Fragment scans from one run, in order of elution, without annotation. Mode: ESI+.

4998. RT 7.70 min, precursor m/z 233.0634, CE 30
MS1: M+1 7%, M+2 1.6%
{233.0634   100%, 233.0081   1%}

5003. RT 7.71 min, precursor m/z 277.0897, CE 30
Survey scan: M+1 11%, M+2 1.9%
{277.0895   100%, 277.0173   1%, 277.1595   1%}

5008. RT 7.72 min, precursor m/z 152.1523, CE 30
{152.1522   100%, 110.0420   1%, 88.0736   1%, 106.0837   1%, 79.0543   1%, 124.1124   1%}

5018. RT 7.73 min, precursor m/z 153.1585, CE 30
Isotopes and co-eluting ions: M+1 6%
{153.1585   100%, 66.1155   20%, 68.1296   14%}

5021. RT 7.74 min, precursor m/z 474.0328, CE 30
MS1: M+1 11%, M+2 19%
{332.0568   100%}

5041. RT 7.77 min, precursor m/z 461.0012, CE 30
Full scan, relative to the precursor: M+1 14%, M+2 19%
{461.0010   100%, 200.9751   3%, 108.1025   2%, 173.0656   2%}

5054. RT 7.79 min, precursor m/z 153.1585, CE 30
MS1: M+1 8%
{153.1585   100%, 153.0660   2%, 153.1028   1%, 153.1295   1%}

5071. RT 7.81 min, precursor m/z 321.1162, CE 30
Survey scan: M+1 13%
{321.1158   100%, 321.2038   1%, 321.0259   1%}

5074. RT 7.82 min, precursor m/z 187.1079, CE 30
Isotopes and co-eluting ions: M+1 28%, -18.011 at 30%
{70.0653   100%, 187.1080   30%}

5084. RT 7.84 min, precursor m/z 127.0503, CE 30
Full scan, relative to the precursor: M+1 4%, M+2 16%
{81.0448   100%, 127.0501   38%}

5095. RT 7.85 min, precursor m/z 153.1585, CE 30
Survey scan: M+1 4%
{153.1585   100%, 135.0639   3%, 107.0856   1%, 135.0919   1%, 94.0651   1%}

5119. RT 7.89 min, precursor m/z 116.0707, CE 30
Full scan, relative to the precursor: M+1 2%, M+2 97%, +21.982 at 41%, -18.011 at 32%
{70.0653   100%, 116.0707   26%}

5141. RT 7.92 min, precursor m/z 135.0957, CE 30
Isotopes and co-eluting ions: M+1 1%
{93.0739   100%, 135.0956   74%}

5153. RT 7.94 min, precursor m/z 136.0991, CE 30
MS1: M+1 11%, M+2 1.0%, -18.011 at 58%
{94.0772   100%, 136.1001   86%, 93.0739   65%}

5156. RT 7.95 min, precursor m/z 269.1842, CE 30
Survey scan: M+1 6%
{135.0956   100%, 93.0739   7%}

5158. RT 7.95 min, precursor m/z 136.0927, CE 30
{94.0772   100%, 93.0739   69%, 94.0709   13%}

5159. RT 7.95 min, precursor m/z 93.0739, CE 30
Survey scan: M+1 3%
{93.0740   100%, 87.2830   4%, 65.9381   4%, 50.6555   4%}

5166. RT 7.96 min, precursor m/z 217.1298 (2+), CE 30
{217.1297   100%, 158.0808   26%, 200.1031   16%, 157.0971   10%, 175.1203   7%, 115.0866   6%, 113.0710   5%, 70.0653   5%, 116.0707   5%, 112.0865   4%}

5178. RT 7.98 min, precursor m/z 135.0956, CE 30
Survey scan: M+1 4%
{93.0739   100%, 135.0956   65%}

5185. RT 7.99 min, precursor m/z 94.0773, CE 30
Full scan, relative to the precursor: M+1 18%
{53.0740   100%, 64.9455   81%, 69.0407   76%}

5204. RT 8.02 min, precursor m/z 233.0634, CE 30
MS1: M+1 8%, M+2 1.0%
{233.0634   100%}

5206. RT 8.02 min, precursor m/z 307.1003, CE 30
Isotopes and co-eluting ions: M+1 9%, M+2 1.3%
{307.1001   100%, 307.0164   1%, 307.1832   1%, 307.1663   1%, 307.0340   1%}

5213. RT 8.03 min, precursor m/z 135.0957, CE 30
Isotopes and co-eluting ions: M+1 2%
{93.0739   100%, 135.0957   73%}

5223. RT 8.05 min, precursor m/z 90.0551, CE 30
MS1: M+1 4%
{90.0550   100%, 72.0810   65%}

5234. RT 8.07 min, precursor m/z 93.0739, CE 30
{66.6902   100%, 64.7988   97%, 59.8735   87%, 55.6086   85%}

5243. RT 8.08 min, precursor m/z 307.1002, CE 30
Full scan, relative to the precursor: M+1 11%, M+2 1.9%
{307.1001   100%, 307.1835   1%}

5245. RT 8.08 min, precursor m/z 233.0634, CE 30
{146.0601   100%, 233.0637   73%, 88.0394   11%}

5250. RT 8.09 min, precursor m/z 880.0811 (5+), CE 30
{980.4982   100%, 785.4334   70%, 818.4565   62%, 966.5350   61%, 981.5020   57%, 988.5454   56%, 1227.1782   54%, 966.8701   53%, 785.7668   49%, 724.0602   44%}

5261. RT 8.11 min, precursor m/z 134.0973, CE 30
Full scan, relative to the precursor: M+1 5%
{88.0919   100%, 134.0974   50%}

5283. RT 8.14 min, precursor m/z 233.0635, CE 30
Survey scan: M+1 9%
{233.0632   100%, 146.0602   28%, 88.0394   3%}

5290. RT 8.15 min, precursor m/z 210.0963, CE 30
{164.0708   100%, 146.0601   25%, 164.0899   14%, 192.0657   11%, 98.0966   4%}

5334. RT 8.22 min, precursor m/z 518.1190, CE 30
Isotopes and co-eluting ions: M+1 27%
{146.0635   100%, 518.1183   19%}

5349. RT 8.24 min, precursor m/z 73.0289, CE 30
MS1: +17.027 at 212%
{56.0579   100%, 55.0545   34%, 62.3614   26%, 59.4019   24%}

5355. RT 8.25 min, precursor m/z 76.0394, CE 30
{76.0394   100%, 58.0655   6%}

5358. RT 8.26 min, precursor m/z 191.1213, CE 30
{146.0623   100%, 74.0604   42%, 174.0758   33%, 101.8699   23%}

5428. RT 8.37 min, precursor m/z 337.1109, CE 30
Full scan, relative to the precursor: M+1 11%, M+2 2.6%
{337.1105   100%, 337.0152   1%, 337.2068   1%, 337.1864   1%, 337.0339   1%}

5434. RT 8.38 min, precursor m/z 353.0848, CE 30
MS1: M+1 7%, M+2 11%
{353.0844   100%}

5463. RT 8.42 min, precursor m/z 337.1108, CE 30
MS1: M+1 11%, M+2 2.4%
{337.1105   100%, 337.2067   1%, 337.0158   1%}

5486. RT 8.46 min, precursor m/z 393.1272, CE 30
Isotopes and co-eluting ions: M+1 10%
{147.0765   100%, 130.0500   74%, 84.0445   19%, 101.0710   5%}

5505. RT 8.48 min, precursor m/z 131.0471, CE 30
{85.0477   100%, 84.0445   28%, 86.0318   6%}

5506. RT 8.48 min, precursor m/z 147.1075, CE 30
{84.0444   100%, 130.0499   92%, 101.0710   5%}

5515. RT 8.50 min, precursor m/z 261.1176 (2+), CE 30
{105.1105   100%, 261.1180   91%, 104.1071   64%, 107.1148   19%, 106.1122   13%, 127.0041   5%, 87.0999   4%}

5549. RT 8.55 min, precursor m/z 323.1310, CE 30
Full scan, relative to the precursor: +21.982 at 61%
{130.0502   100%, 147.0768   96%, 84.0443   21%, 157.8835   20%}

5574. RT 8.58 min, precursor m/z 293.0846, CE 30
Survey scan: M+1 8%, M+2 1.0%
{293.0844   100%, 203.0525   1%}

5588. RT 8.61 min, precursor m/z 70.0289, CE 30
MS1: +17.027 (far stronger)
{70.0289   100%, 53.0026   2%}

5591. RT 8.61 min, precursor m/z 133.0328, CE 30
{74.0238   100%, 87.0554   57%, 116.0341   17%, 88.0391   14%}

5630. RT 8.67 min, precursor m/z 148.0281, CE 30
{84.0445   100%, 102.0550   36%, 130.0500   29%}

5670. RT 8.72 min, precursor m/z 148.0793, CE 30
{84.0445   100%, 102.0551   42%, 130.0500   31%}

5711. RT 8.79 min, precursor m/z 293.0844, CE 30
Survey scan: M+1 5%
{293.0843   100%, 118.0685   2%, 119.0719   1%, 70.0651   1%}

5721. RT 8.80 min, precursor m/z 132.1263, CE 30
{73.0842   100%, 72.0809   55%, 60.0559   45%, 115.1065   37%, 61.0592   10%, 61.0530   9%, 98.0793   6%}

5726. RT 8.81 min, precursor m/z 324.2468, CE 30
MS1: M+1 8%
{131.1292   100%, 72.0809   10%, 60.0559   8%, 114.1027   8%}

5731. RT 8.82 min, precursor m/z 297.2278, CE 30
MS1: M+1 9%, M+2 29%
{131.1292   100%, 72.0809   8%, 114.1027   7%, 60.0559   7%}

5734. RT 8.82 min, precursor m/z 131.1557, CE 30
{72.0809   100%, 60.0559   39%, 114.1027   24%, 97.0761   5%}

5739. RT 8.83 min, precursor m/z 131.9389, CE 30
{73.0842   100%, 72.0809   53%, 60.0559   40%, 115.1065   35%, 61.0592   11%, 61.0530   8%, 98.0793   8%, 115.0992   5%}

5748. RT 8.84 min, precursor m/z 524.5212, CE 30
{131.1289   100%, 218.2933   93%, 83.5910   47%, 311.7973   46%, 71.2863   44%, 108.6561   41%, 314.8217   39%, 87.1296   39%, 137.7192   38%}

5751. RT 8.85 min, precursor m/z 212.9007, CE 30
{88.0756   100%, 112.9454   63%, 170.0434   55%, 73.9586   52%}

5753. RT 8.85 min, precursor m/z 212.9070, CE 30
{73.3536   100%, 97.6299   76%, 134.4547   74%, 82.4622   73%, 109.4718   71%, 183.4016   71%, 150.5508   66%, 65.4827   64%, 148.1782   61%}

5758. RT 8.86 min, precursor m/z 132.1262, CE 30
{73.0842   100%, 72.0809   46%, 60.0560   42%, 115.1064   34%, 61.0530   9%, 61.0593   9%}

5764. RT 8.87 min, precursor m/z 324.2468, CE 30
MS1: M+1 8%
{131.1292   100%, 72.0809   9%, 60.0559   7%, 114.1028   7%}

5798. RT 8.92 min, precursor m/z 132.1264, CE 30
{73.0842   100%, 72.0809   48%, 60.0559   46%, 115.1064   32%, 61.0110   11%, 61.0529   9%, 61.0593   8%, 98.0799   5%}

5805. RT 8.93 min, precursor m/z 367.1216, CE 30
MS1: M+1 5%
{367.1211   100%}

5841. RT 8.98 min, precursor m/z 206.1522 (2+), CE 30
{206.1522   100%, 84.0809   6%, 241.1546   5%, 184.1569   3%, 58.0655   2%, 60.0809   1%, 183.1496   1%, 51.5360   1%, 51.5387   1%}

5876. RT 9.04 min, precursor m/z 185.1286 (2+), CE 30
{84.0809   100%, 185.1286   80%, 240.1708   65%, 241.1539   52%, 153.6125   42%, 352.2232   31%, 85.0649   21%, 58.0654   20%, 67.0544   13%, 98.0782   8%}

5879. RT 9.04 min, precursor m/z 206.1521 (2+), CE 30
{206.1521   100%, 84.0809   5%, 241.1548   4%, 184.1572   3%, 58.0654   1%, 183.1499   1%, 60.0810   1%, 51.5359   1%, 51.5390   1%, 143.1545   1%}

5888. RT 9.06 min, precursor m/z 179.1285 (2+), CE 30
{84.0809   100%, 179.1285   67%, 228.1709   62%, 229.1545   48%, 147.6125   41%, 340.2234   25%, 152.0707   23%, 85.0649   20%, 67.0544   14%, 92.0784   10%}

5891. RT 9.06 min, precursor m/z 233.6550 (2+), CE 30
{233.6550   100%, 70.0653   99%, 116.0707   50%, 351.2393   44%, 369.2496   31%, 240.1709   22%, 225.1416   19%, 306.2183   18%, 84.0809   16%, 334.2128   11%}

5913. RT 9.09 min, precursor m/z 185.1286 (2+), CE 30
{84.0809   100%, 185.1286   85%, 240.1708   66%, 241.1542   50%, 153.6125   33%, 352.2234   31%, 85.0649   20%, 58.0655   18%, 67.0544   11%, 98.0784   9%}

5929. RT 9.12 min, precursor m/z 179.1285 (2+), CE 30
{84.0809   100%, 179.1287   71%, 228.1710   58%, 76.0217   55%, 229.1545   49%, 147.6126   46%, 340.2235   27%, 152.0710   23%, 85.0649   21%, 67.0544   16%}

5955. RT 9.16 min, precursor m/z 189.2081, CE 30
{130.0864   100%, 84.0809   80%, 60.0811   47%}

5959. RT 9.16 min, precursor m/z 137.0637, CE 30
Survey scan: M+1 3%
{91.0583   100%, 75.0301   86%, 76.0364   28%, 137.0640   8%, 119.0531   7%}

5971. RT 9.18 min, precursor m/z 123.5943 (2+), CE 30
{78.0627   100%, 229.1548   80%, 183.1493   66%, 117.1024   65%, 155.1178   24%, 92.0783   23%, 67.0544   23%, 123.5941   16%, 59.0732   12%, 58.0654   12%}

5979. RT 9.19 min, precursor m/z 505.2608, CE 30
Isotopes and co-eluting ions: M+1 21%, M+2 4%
{89.1074   100%, 72.0809   93%}

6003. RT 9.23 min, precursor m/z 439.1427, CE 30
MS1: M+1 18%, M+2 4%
{439.1422   100%, 277.0895   19%}

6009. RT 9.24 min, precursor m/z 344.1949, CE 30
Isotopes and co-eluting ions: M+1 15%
{184.0735   100%}

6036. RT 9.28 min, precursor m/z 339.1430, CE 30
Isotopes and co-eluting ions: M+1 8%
{184.0736   100%, 206.0551   27%, 146.9823   5%}

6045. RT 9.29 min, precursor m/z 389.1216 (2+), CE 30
{206.0555   100%, 104.1071   49%, 146.9818   26%, 389.1216   18%, 86.0965   7%}

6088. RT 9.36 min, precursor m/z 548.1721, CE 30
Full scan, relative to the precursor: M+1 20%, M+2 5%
{206.0555   100%, 146.9819   35%, 86.0965   4%}

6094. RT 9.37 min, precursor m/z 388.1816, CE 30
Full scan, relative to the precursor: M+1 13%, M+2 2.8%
{388.1822   100%, 304.2256   82%, 127.0392   57%, 64.9881   53%, 184.0723   50%}

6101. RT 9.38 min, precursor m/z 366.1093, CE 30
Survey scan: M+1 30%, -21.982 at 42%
{366.1091   100%, 184.0732   1%}

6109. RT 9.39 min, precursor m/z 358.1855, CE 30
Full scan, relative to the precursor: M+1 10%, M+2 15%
{184.0734   100%, 175.1191   7%}

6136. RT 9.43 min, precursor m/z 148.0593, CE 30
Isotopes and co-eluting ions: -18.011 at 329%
{84.0443   100%, 55.0545   41%, 148.0589   32%, 130.0494   19%}

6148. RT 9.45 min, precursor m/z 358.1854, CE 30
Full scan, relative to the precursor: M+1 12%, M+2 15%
{184.0735   100%, 175.1192   7%}

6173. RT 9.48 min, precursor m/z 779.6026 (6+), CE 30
{966.5287   100%, 757.9089   97%, 966.8624   79%, 758.4114   77%, 621.3160   67%, 677.8572   58%, 1514.8147   54%, 878.4796   54%, 966.1938   54%, 878.9812   50%}

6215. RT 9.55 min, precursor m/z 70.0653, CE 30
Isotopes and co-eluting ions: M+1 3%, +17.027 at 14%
{70.0653   100%, 68.0496   2%}

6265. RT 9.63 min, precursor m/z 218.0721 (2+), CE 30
{186.5562   100%, 84.0445   90%, 135.0425   77%, 163.5532   73%, 177.0330   65%, 297.0728   50%, 149.5560   46%, 76.0394   45%, 98.0602   36%, 130.0503   35%}

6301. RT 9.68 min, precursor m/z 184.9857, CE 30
{87.0998   100%, 117.9798   80%, 125.0000   42%, 126.0034   28%, 161.9696   24%, 116.9719   22%, 132.9668   16%, 114.9565   16%, 61.0844   14%, 115.9643   13%}

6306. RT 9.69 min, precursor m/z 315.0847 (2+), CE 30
{146.0636   100%, 130.0500   29%, 84.0445   26%, 177.0328   17%, 76.0394   11%, 397.0923   8%, 250.5641   7%, 199.0504   7%, 500.1190   7%}

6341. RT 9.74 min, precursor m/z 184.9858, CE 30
{87.0998   100%, 117.9798   72%, 125.0000   39%, 126.0033   28%, 116.9719   19%, 161.9697   19%, 132.9668   15%, 114.9566   14%, 61.0844   12%, 115.9642   10%}

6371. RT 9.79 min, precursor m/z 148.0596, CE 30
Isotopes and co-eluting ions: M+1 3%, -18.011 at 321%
{84.0444   100%, 54.6070   56%, 148.0605   53%, 58.2388   53%}

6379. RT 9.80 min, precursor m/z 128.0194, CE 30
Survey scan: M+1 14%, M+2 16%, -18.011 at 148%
{76.6103   100%, 103.4459   99%, 117.5754   97%, 89.3618   89%, 70.9259   89%}

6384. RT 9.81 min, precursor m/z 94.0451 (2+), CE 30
{71.0292   100%, 80.0346   23%, 71.5298   12%, 62.0242   6%}

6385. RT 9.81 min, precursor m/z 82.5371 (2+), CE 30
{71.0292   100%, 80.0345   23%, 71.5296   10%, 100.0242   7%, 62.0241   4%}

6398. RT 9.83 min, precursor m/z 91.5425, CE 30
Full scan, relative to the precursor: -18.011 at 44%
{59.0786   100%}

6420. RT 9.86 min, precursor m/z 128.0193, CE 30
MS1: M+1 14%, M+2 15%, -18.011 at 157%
{98.2273   100%, 100.0144   92%, 56.0413   91%, 85.1295   85%, 57.7294   84%}

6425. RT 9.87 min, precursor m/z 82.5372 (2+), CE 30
{71.0292   100%, 80.0345   23%, 71.5297   16%, 62.0241   10%, 100.0243   6%}

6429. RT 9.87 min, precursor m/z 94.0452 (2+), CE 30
{71.0292   100%, 80.0344   33%, 71.5296   13%, 62.0240   7%}

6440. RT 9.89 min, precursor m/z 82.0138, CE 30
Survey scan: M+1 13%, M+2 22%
{71.0292   100%, 80.0344   25%, 62.0240   6%}

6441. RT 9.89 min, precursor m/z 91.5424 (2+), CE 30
{62.7227   100%, 100.0243   96%, 141.1175   96%, 64.7971   96%, 82.0637   96%, 89.1203   95%, 63.9402   94%, 134.9667   93%, 175.5116   91%, 66.0570   91%}

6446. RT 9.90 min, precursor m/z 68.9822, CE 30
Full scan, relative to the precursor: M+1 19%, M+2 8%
{68.9827   100%, 50.9312   75%, 62.9867   73%, 52.5274   66%, 62.3158   65%}

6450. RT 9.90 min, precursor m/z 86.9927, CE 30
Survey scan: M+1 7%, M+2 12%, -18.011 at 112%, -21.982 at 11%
{72.0030   100%, 86.9925   52%, 70.0653   42%, 58.9954   40%}

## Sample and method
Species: Arabidopsis thaliana
Mass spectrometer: Thermo Q Exactive HF hybrid Orbitrap
Method: HILIC amide, positive mode
Material: plant tissue
Title: Arabidopsis Nit1 knockout metabolomics
